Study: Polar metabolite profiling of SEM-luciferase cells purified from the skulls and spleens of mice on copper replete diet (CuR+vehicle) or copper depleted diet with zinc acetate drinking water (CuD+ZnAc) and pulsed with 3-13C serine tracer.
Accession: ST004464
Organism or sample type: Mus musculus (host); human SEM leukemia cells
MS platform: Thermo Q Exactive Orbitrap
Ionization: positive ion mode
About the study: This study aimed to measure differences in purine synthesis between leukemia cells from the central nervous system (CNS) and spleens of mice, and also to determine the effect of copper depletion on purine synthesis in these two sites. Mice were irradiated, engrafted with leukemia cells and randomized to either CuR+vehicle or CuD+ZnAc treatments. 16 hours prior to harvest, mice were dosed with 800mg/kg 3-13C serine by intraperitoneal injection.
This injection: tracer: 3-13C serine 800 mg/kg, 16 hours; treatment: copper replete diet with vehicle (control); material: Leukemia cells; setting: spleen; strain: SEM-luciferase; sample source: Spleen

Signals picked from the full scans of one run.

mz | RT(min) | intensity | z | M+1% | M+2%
244.185 | 7.93 | 7.8e5 | - | - | -
606.141 | 7.93 | 6.5e5 | - | - | -
185.101 | 7.93 | 4.3e5 | - | - | -
419.293 | 7.93 | 4.2e5 | - | - | -
269.091 | 7.95 | 1.0e6 | - | - | -
251.118 | 7.95 | 7.4e5 | - | - | -
371.023 | 7.95 | 7.2e5 | - | - | -
212.210 | 7.95 | 5.8e5 | - | - | -
252.072 | 7.95 | 5.8e5 | - | - | -
392.268 | 7.95 | 5.5e5 | - | - | -
184.180 | 7.95 | 5.3e5 | - | - | -
146.081 | 7.95 | 5.0e5 | - | - | -
91.052 | 7.95 | 4.1e5 | - | - | -
406.101 | 7.95 | 3.8e5 | - | - | -
128.070 | 7.95 | 3.4e5 | - | - | -
104.077 | 7.97 | 1.4e6 | - | - | -
84.044 | 7.97 | 1.3e6 | - | - | -
94.062 | 7.97 | 1.2e6 | - | - | -
141.138 | 7.97 | 1.1e6 | - | - | -
702.098 | 7.97 | 7.4e5 | - | - | -
316.046 | 7.97 | 5.9e5 | - | - | -
158.164 | 7.97 | 5.3e5 | - | - | -
627.121 | 7.97 | 4.9e5 | - | - | -
412.367 | 7.97 | 4.6e5 | - | - | -
186.196 | 7.97 | 4.4e5 | - | - | -
116.106 | 7.99 | 5.0e5 | - | - | -
357.047 | 7.99 | 4.4e5 | - | - | -
176.139 | 7.99 | 4.2e5 | - | - | -
234.072 | 7.99 | 3.9e5 | - | - | -
106.086 | 7.99 | 3.8e5 | - | - | -
97.027 | 7.99 | 2.8e5 | - | - | -
97.028 | 8.01 | 5.1e5 | - | - | -
146.092 | 8.01 | 3.8e5 | - | - | -
337.078 | 8.01 | 3.5e5 | - | - | -
680.116 | 8.03 | 1.6e6 | - | - | -
356.055 | 8.03 | 1.4e6 | - | - | -
140.126 | 8.03 | 7.5e5 | - | - | -
620.403 | 8.03 | 6.1e5 | - | - | -
243.177 | 8.03 | 4.4e5 | - | - | -
438.353 | 8.03 | 3.9e5 | - | - | -
377.183 | 8.03 | 2.9e5 | - | - | -
83.270 | 8.03 | 1.9e5 | - | - | -
170.057 | 8.04 | 1.4e6 | - | - | -
686.064 | 8.04 | 1.3e6 | - | - | -
124.086 | 8.04 | 9.5e5 | - | - | -
805.132 | 8.04 | 8.0e5 | - | - | -
367.131 | 8.04 | 7.3e5 | - | - | -
239.144 | 8.04 | 6.8e5 | - | - | -
253.098 | 8.04 | 6.1e5 | - | - | -
559.124 | 8.04 | 5.8e5 | - | - | -
482.375 | 8.04 | 4.4e5 | - | - | -
758.536 | 8.04 | 4.4e5 | - | - | -
386.006 | 8.04 | 4.0e5 | - | - | -
104.087 | 8.04 | 3.4e5 | - | - | -
159.112 | 8.04 | 2.5e5 | - | - | -
495.037 | 8.06 | 1.4e6 | - | - | -
104.117 | 8.06 | 5.5e5 | - | - | -
104.099 | 8.06 | 4.4e5 | - | - | -
148.113 | 8.06 | 3.2e5 | - | - | -
734.535 | 8.06 | 2.5e5 | - | - | -
542.033 | 8.08 | 9.5e5 | - | - | -
110.026 | 8.08 | 9.5e5 | - | - | -
667.090 | 8.08 | 9.4e5 | - | - | -
480.053 | 8.08 | 7.5e5 | - | - | -
376.109 | 8.08 | 5.0e5 | - | - | -
114.054 | 8.08 | 3.6e5 | - | - | -
125.070 | 8.08 | 3.3e5 | - | - | -
272.164 | 8.08 | 3.2e5 | - | - | -
73.900 | 8.08 | 3.1e5 | - | - | -
366.120 | 8.08 | 2.8e5 | - | - | -
790.146 | 8.08 | 2.5e5 | - | - | -
169.985 | 8.10 | 6.8e5 | - | - | -
205.127 | 8.10 | 4.6e5 | - | - | -
605.062 | 8.10 | 3.0e5 | - | - | -
465.070 | 8.12 | 1.4e6 | - | - | -
73.790 | 8.12 | 1.2e6 | - | - | -
73.788 | 8.12 | 1.1e6 | - | - | -
590.078 | 8.12 | 8.3e5 | - | - | -
245.074 | 8.12 | 5.1e5 | - | - | -
521.960 | 8.12 | 5.0e5 | - | - | -
664.427 | 8.12 | 4.9e5 | - | - | -
620.047 | 8.12 | 4.6e5 | - | - | -
73.901 | 8.12 | 3.9e5 | - | - | -
730.078 | 8.12 | 3.6e5 | - | - | -
88.112 | 8.14 | 1.4e6 | - | - | -
333.051 | 8.14 | 1.1e6 | - | - | -
647.100 | 8.14 | 9.6e5 | - | - | -
576.376 | 8.14 | 5.8e5 | - | - | -
126.028 | 8.16 | 1.2e6 | - | - | -
848.099 | 8.16 | 1.0e6 | - | - | -
648.028 | 8.16 | 1.0e6 | - | - | -
172.079 | 8.16 | 1.0e6 | - | - | -
538.987 | 8.16 | 6.5e5 | - | - | -
132.101 | 8.16 | 5.9e5 | - | - | -
245.060 | 8.16 | 2.9e5 | - | - | -
449.024 | 8.18 | 1.4e6 | - | - | -
895.100 | 8.18 | 1.1e6 | 1 | 72 | -
944.127 | 8.18 | 1.0e6 | - | - | -
677.064 | 8.18 | 8.1e5 | - | - | -
700.543 | 8.18 | 7.5e5 | - | - | -
